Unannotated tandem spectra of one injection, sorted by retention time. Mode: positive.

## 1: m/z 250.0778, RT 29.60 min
78.941 42
171.092 47
171.105 65
213.955 79
236.062 999
250.077 406

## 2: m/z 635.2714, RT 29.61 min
171.104 164
186.092 999
187.095 62
254.065 73
317.132 335
318.139 252
319.148 366
320.151 49
487.230 127
635.275 58

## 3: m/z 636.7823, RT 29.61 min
171.104 234
186.092 365
187.095 52
318.140 121
319.148 999
320.151 78

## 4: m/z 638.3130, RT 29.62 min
171.105 85
172.076 45
172.117 81
186.092 215
187.095 42
254.065 50
318.139 45
319.148 999
320.151 370
321.147 50

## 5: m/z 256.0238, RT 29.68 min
172.108 57
239.042 74
240.045 999
241.036 413

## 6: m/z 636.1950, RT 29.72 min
157.089 41
170.097 142
171.105 292
174.092 116
182.093 70
186.092 643
187.095 57
234.059 49
254.065 48
317.133 74
318.140 183
319.148 999
373.110 44

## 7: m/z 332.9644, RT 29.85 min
84.082 60
165.978 48
166.986 999
167.989 55
186.092 225
332.965 360

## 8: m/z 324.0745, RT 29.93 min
88.022 70
89.087 84
171.105 152
172.076 66
174.092 64
188.053 76
202.069 77
203.077 999
204.081 331
205.071 55

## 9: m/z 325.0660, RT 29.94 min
88.022 101
89.087 53
105.070 89
123.117 48
167.994 295
174.092 53
175.095 46
188.053 67
189.057 50
202.069 77
203.077 999
204.081 833
205.071 339
206.076 40
220.089 79
221.098 41
236.052 44
290.104 64

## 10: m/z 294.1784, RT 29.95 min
57.071 182
149.024 122
161.096 258
165.055 104
175.112 70
179.107 48
203.107 448
204.110 41
221.118 999
222.121 99
277.181 44

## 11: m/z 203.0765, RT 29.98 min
161.096 255
175.112 63
188.053 840
189.057 84
203.077 999

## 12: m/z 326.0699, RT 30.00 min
167.994 85
188.053 98
190.048 52
202.069 86
203.077 999
204.080 430
205.071 536
206.076 177
237.044 48

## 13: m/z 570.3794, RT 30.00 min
57.071 121
88.022 62
161.096 121
165.055 53
203.107 360
221.118 999
222.121 85

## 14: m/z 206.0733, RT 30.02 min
57.070 44
171.104 60
190.048 215
191.050 699
192.054 63
206.074 999

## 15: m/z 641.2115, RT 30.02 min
88.022 260
202.069 147
203.077 999
204.080 74
319.148 95
323.071 87

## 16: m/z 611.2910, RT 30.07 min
57.071 383
88.022 75
203.076 55
222.124 127
289.179 938
290.185 185
306.182 413
307.189 536
308.194 66
318.181 78
319.148 309
373.237 59
374.244 999
375.248 133
390.240 69
391.247 170

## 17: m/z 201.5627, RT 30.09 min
144.081 61
168.081 104
169.089 183
188.053 999

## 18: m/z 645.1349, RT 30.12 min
88.022 353
202.069 344
203.077 999
204.080 103
233.033 41
319.148 89
323.071 116
358.072 72
359.076 41

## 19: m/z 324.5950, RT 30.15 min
88.022 84
188.053 70
189.056 64
202.069 99
203.077 999
204.080 992
205.072 307
236.052 51

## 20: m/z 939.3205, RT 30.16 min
88.022 203
202.069 516
203.077 999
204.080 75
233.033 51
295.135 51
323.071 292
403.130 114

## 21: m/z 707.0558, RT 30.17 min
202.069 139
203.077 90
302.918 999
303.920 53
384.993 110

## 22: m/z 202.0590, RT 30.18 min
169.089 59
188.053 999

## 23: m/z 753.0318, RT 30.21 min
88.022 163
202.069 999
203.073 142
289.083 561
290.086 82
291.079 42
308.973 42
310.973 122
430.967 47

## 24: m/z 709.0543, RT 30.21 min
133.086 45
202.069 186
203.076 107
289.083 44
302.918 348
303.920 92
304.915 999
305.917 47
319.148 63
362.121 85
386.990 102

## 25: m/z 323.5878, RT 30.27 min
88.022 51
107.050 104
160.076 41
171.105 317
174.092 77
186.092 102
188.053 57
202.069 92
203.077 999
203.094 128
204.080 122
235.068 73

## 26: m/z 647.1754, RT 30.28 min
131.049 97
131.073 67
135.068 74
146.096 152
159.068 61
160.076 100
170.096 458
171.104 119
174.091 999
184.076 66
186.091 333
202.086 222
203.094 146
234.058 504
252.068 138
340.100 284
369.126 479
414.124 345

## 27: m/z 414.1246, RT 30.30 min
107.050 999
108.053 45
171.105 77
174.092 107
186.092 457
187.095 46
203.095 73
234.059 53
235.067 206
250.077 101
261.070 79
276.138 44

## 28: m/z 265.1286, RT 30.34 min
57.071 500
58.074 60
59.991 145
61.987 126
116.053 702
117.057 134
118.049 699
119.053 61
172.076 63
172.116 999
173.119 318
174.111 994
175.115 244
209.118 62
224.020 136
250.078 51
251.061 122
265.128 89

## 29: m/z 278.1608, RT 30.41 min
57.071 235
116.053 103
137.060 82
157.089 83
161.096 70
165.055 293
166.058 42
171.015 41
171.105 40
172.076 80
172.116 121
175.112 46
193.123 116
203.107 47
221.118 999
222.121 244
225.098 45
264.093 194

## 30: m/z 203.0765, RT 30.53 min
132.081 95
156.081 38
160.076 89
161.096 197
174.092 81
175.112 52
187.100 78
188.053 875
189.056 80
203.077 999

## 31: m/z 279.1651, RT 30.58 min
57.071 373
59.991 144
116.053 799
149.023 125
153.004 88
157.089 447
170.096 79
171.014 212
171.104 187
172.076 526
172.116 932
173.119 133
219.175 80
222.121 181
225.098 240
260.150 259
264.093 999
265.095 103

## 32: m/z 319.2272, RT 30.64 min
84.081 804
123.081 60
157.089 999
158.092 90
170.097 181
171.104 367
172.076 779
173.079 58
221.051 104
304.124 203

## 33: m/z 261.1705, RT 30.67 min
57.071 160
59.991 80
116.053 544
171.014 57
172.116 999

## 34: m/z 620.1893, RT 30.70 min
170.097 412
171.104 105
174.092 305
186.091 83
202.086 56
234.059 180
235.066 44
236.062 422
251.085 999
252.086 95
368.119 111
370.112 259

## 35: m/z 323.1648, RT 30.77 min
107.050 103
160.076 53
170.097 44
171.105 282
172.076 65
174.092 114
186.092 122
188.054 50
202.069 94
203.077 999
203.095 169
204.080 102
235.067 67
249.164 48
250.077 44
277.160 71
317.084 40

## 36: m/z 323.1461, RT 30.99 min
107.050 64
160.076 48
171.104 154
172.076 63
174.092 98
186.092 86
188.054 53
202.069 90
203.077 999
203.095 141
204.080 94
235.069 45
323.146 234

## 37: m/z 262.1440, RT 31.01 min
57.071 64
59.991 27
116.053 184
123.117 16
161.096 89
171.014 44
172.116 365
173.119 28
201.128 16
206.104 24
221.117 29
262.144 999

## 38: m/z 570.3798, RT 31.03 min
57.071 206
161.096 999
162.100 46
203.107 517
221.118 230
235.169 86
238.144 49
277.180 327

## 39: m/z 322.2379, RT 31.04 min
88.022 128
171.104 47
188.053 51
202.069 82
203.077 999

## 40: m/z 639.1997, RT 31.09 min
57.071 266
88.022 303
100.076 40
108.079 75
116.053 56
156.139 254
157.142 46
172.116 95
210.093 190
243.073 175
331.095 999
332.098 90
347.098 83
362.121 217
363.125 76

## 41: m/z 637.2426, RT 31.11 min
88.022 455
89.060 41
90.018 72
100.076 62
116.053 63
119.994 88
156.139 999
157.142 222
172.116 279
173.119 67
174.111 51
179.961 47
328.100 62
335.153 43
362.121 94

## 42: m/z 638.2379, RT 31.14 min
88.022 291
90.018 64
156.139 513
157.142 150
172.116 132
210.093 83
243.073 86
331.095 999
362.122 64

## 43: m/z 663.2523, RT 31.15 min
100.076 56
116.053 155
119.994 108
156.139 999
157.142 106
172.116 584
173.120 51
179.961 69
227.128 51
355.040 206
355.148 442
356.152 69

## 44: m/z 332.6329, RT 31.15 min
57.071 111
88.022 241
166.986 999
171.104 55
183.989 44
197.950 133
210.093 44
296.067 88

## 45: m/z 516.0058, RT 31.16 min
57.071 50
88.022 116
194.947 82
219.979 260
295.923 999
296.924 81

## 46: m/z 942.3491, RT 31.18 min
88.022 493
100.076 90
119.994 112
156.139 999
157.142 50
172.116 290
179.960 80

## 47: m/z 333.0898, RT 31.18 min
57.071 84
88.022 230
166.986 999
167.989 54
171.105 62
183.989 46
197.950 139
203.094 42
296.067 83
333.091 60

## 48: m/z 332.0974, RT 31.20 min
57.071 178
88.022 362
108.079 110
156.139 77
166.986 999
197.950 155
210.093 193
211.097 58
243.073 121
296.067 50
332.098 116

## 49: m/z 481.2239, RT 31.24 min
88.022 999
116.053 242
156.139 105
172.116 168
204.088 46

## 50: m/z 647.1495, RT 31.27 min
116.053 353
156.139 379
170.097 162
171.105 43
172.116 999
173.119 56
174.092 314
186.092 100
202.087 74
203.094 55
234.059 191
252.069 54
328.101 59
340.101 150
355.040 548
356.043 49
369.127 292
414.125 219

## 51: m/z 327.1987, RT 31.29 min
57.071 61
88.022 109
98.985 42
132.081 47
160.076 127
170.097 46
171.105 999
174.092 216
175.099 72
203.094 488
249.115 114
264.139 45
313.077 375

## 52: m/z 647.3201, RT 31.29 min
116.053 359
156.139 138
170.097 126
172.116 999
173.119 64
174.092 200
186.092 63
202.086 47
203.094 41
234.059 133
252.069 42
340.100 97
355.040 629
356.043 66
369.127 196
414.125 150

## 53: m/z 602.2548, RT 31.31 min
57.071 222
59.991 100
88.022 45
116.053 650
172.116 999
173.119 47

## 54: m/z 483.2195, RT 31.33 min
88.022 999
89.026 59
90.018 207
116.053 270
118.049 75
128.144 229
156.139 114
172.116 186
173.119 63
174.111 47
204.087 41
206.083 44
260.021 80
261.018 71
295.923 190
304.073 155
363.042 86
364.040 153

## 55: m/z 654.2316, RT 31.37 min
57.071 251
59.991 127
88.022 49
116.053 688
172.116 999
173.119 68
362.122 81

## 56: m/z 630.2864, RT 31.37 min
57.071 192
59.991 66
88.022 73
116.053 397
156.139 48
172.116 999
173.119 56
203.077 77

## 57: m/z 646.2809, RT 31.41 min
116.053 348
140.144 42
156.139 115
172.116 999
355.040 655

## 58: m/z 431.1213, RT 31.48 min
98.985 107
127.051 70
210.088 836
211.091 64
240.098 52
264.135 392
311.295 999
312.298 266
413.077 67

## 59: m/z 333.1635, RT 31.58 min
165.978 49
166.986 999
167.989 61
172.076 49
333.164 436

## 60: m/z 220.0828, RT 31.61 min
57.071 130
116.053 172
161.013 50
161.096 999
172.116 163
175.112 64

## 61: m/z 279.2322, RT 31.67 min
57.071 48
149.024 165
153.004 127
155.020 65
157.089 385
170.097 77
171.014 392
171.105 176
172.076 545
173.079 52
174.092 41
207.087 119
209.103 86
225.098 381
226.099 42
264.093 999
265.096 115

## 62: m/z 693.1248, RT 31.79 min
57.071 247
59.991 137
116.053 719
172.116 999
173.119 104

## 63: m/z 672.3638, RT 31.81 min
170.097 72
171.104 54
174.092 135
375.198 181
390.222 999
391.223 186

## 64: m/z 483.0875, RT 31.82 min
59.050 51
171.105 341
173.030 55
174.014 117
206.010 311
210.128 81
214.069 158
218.064 249
228.085 213
248.020 999
249.023 95
250.123 41
256.079 69
257.087 44
274.090 171

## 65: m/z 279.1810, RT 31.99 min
57.071 72
149.024 486
153.004 130
155.020 54
157.089 381
170.096 85
171.014 400
171.105 160
172.076 500
207.087 152
209.103 80
225.098 372
226.100 42
264.093 999
265.096 119
279.180 126

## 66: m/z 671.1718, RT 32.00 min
57.071 169
59.991 85
88.022 480
116.053 366
151.966 999
172.116 269
174.092 49
314.109 77

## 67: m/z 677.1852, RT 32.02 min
57.071 159
59.991 94
88.022 471
116.053 401
151.966 999
172.116 326
320.122 72

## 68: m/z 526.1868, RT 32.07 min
57.071 545
59.991 273
89.060 41
116.053 999
157.089 56
169.089 50
171.104 41
172.076 57
172.116 491
174.092 69
203.093 46
204.087 49
206.104 105
283.263 44
325.170 41

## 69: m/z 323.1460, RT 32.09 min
57.072 54
109.103 44
149.023 45
160.076 44
167.994 111
171.105 84
172.076 141
174.092 154
186.092 59
188.054 50
202.069 84
203.077 999
203.095 163
204.080 94
323.143 482

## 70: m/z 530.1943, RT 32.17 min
57.071 562
59.991 227
89.060 49
116.053 999
172.116 466
173.119 45
174.092 52
206.103 94
236.060 62
251.085 426
252.086 131
279.119 46

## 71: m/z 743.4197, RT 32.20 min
267.121 47
327.142 115
383.205 999
384.208 120

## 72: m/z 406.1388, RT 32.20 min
129.019 152
157.089 644
167.056 255
168.081 127
169.089 248
170.097 999
171.104 932
172.112 425
185.082 248
185.108 143
186.038 827
187.043 172
188.053 154
223.064 761
225.043 219
234.059 698
235.063 206
299.062 366

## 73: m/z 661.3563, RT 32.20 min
170.096 41
174.092 94
185.081 53
267.121 54
327.141 116
383.204 999
384.208 119

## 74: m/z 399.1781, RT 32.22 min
57.071 94
120.081 48
170.097 46
172.076 65
174.092 118
234.058 40
296.295 999
297.299 109
311.295 264

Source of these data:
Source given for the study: environmental samples
Run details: material: fracking fluid; method: amino acid targeted analysis
Data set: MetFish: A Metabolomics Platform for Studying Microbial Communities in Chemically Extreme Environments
